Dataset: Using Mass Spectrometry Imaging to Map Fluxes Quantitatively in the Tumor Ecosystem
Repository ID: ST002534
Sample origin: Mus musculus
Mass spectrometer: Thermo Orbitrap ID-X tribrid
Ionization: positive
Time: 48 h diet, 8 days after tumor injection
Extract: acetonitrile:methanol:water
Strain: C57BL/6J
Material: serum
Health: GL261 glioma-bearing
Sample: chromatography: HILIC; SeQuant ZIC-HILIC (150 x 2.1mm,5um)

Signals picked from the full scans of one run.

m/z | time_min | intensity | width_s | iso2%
101.079 | 6.49 | 3.6e4 | 13 | -
147.082 | 6.49 | 3.4e4 | 9 | -
166.107 | 6.49 | 3.3e4 | 13 | -
302.196 | 6.49 | 3.3e4 | 13 | -
152.032 | 6.49 | 3.2e4 | 15 | -
112.051 | 6.49 | 3.1e4 | 13 | -
194.050 | 6.49 | 3.1e4 | 13 | -
242.223 | 6.49 | 3.1e4 | 13 | -
109.065 | 6.49 | 3.0e4 | 24 | -
196.133 | 6.49 | 2.9e4 | 21 | -
81.070 | 6.49 | 2.9e4 | 39 | -
155.107 | 6.49 | 2.7e4 | 15 | -
228.232 | 6.49 | 2.6e4 | 28 | -
165.091 | 6.49 | 2.4e4 | 15 | -
304.175 | 6.49 | 2.4e4 | 27 | -
200.237 | 6.49 | 2.3e4 | 13 | -
288.140 | 6.49 | 2.3e4 | 9 | -
75.055 | 6.49 | 2.2e4 | 19 | -
168.077 | 6.49 | 2.1e4 | 15 | -
97.040 | 6.49 | 2.1e4 | 17 | -
145.097 | 6.49 | 2.0e4 | 24 | -
139.075 | 6.49 | 1.9e4 | 170 | -
136.075 | 6.49 | 1.9e4 | 13 | -
124.103 | 6.49 | 1.8e4 | 17 | -
187.039 | 6.49 | 1.8e4 | 11 | -
227.128 | 6.49 | 1.7e4 | 19 | -
388.342 | 6.49 | 1.7e4 | 50 | -
139.112 | 6.49 | 1.5e4 | 22 | -
82.048 | 6.49 | 1.5e4 | 79 | -
173.072 | 6.53 | 1.8e5 | 9 | -
371.316 | 6.53 | 1.7e5 | 11 | -
294.149 | 6.53 | 1.7e5 | 9 | -
194.085 | 6.53 | 1.7e5 | 9 | -
111.055 | 6.53 | 1.7e5 | 11 | -
235.913 | 6.53 | 1.5e5 | 11 | -
300.169 | 6.53 | 1.4e5 | 9 | -
105.045 | 6.53 | 1.4e5 | 74 | -
123.964 | 6.53 | 1.4e5 | 11 | -
80.045 | 6.53 | 1.4e5 | 9 | -
162.128 | 6.53 | 1.3e5 | 11 | -
149.087 | 6.53 | 1.3e5 | 11 | -
146.092 | 6.53 | 1.3e5 | 9 | -
104.062 | 6.53 | 1.2e5 | 9 | -
114.091 | 6.53 | 1.2e5 | 440 | -
192.102 | 6.53 | 1.1e5 | 11 | -
250.119 | 6.53 | 1.1e5 | 9 | -
189.123 | 6.53 | 1.1e5 | 11 | -
124.076 | 6.53 | 1.1e5 | 9 | -
180.138 | 6.53 | 1.1e5 | 11 | -
195.123 | 6.53 | 1.0e5 | 11 | -
332.331 | 6.53 | 1.0e5 | 9 | -
453.343 | 6.53 | 1.0e5 | 9 | -
113.107 | 6.53 | 1.0e5 | 13 | -
98.060 | 6.53 | 1.0e5 | 11 | -
97.065 | 6.53 | 1.0e5 | 9 | -
239.139 | 6.53 | 1.0e5 | 11 | -
174.075 | 6.53 | 1.0e5 | 11 | -
222.149 | 6.53 | 9.5e4 | 9 | -
299.166 | 6.53 | 8.8e4 | 9 | -
372.319 | 6.53 | 8.3e4 | 9 | -
74.024 | 6.53 | 8.1e4 | 11 | -
97.076 | 6.53 | 8.0e4 | 11 | -
81.048 | 6.53 | 8.0e4 | 11 | -
91.054 | 6.53 | 7.9e4 | 13 | -
239.149 | 6.53 | 7.8e4 | 9 | -
105.065 | 6.53 | 7.5e4 | 9 | -
87.035 | 6.53 | 7.3e4 | 9 | -
259.165 | 6.53 | 7.2e4 | 9 | -
237.911 | 6.53 | 7.2e4 | 9 | -
96.044 | 6.53 | 7.0e4 | 9 | -
252.144 | 6.53 | 6.9e4 | 9 | -
172.133 | 6.53 | 6.9e4 | 13 | -
415.211 | 6.53 | 6.8e4 | 11 | -
111.080 | 6.53 | 6.6e4 | 11 | -
194.118 | 6.53 | 6.5e4 | 9 | -
180.102 | 6.53 | 6.5e4 | 11 | -
166.097 | 6.53 | 6.4e4 | 13 | -
95.086 | 6.53 | 6.2e4 | 11 | -
191.040 | 6.53 | 6.2e4 | 11 | -
317.134 | 6.53 | 6.1e4 | 9 | -
319.141 | 6.53 | 6.1e4 | 9 | -
82.052 | 6.53 | 6.1e4 | 9 | -
161.107 | 6.53 | 6.0e4 | 9 | -
169.086 | 6.53 | 6.0e4 | 13 | -
185.032 | 6.53 | 6.0e4 | 9 | -
287.136 | 6.53 | 5.9e4 | 9 | -
126.055 | 6.53 | 5.9e4 | 9 | -
110.060 | 6.53 | 5.8e4 | 9 | -
201.102 | 6.53 | 5.8e4 | 11 | -
198.149 | 6.53 | 5.8e4 | 11 | -
157.134 | 6.53 | 5.8e4 | 11 | -
127.087 | 6.53 | 5.7e4 | 15 | -
192.138 | 6.53 | 5.6e4 | 11 | -
99.055 | 6.53 | 5.4e4 | 9 | -
532.384 | 6.53 | 5.4e4 | 11 | -
126.066 | 6.53 | 5.3e4 | 9 | -
113.060 | 6.53 | 5.3e4 | 13 | -
181.122 | 6.53 | 5.2e4 | 17 | -
211.133 | 6.53 | 5.2e4 | 9 | -
228.196 | 6.53 | 5.2e4 | 11 | -
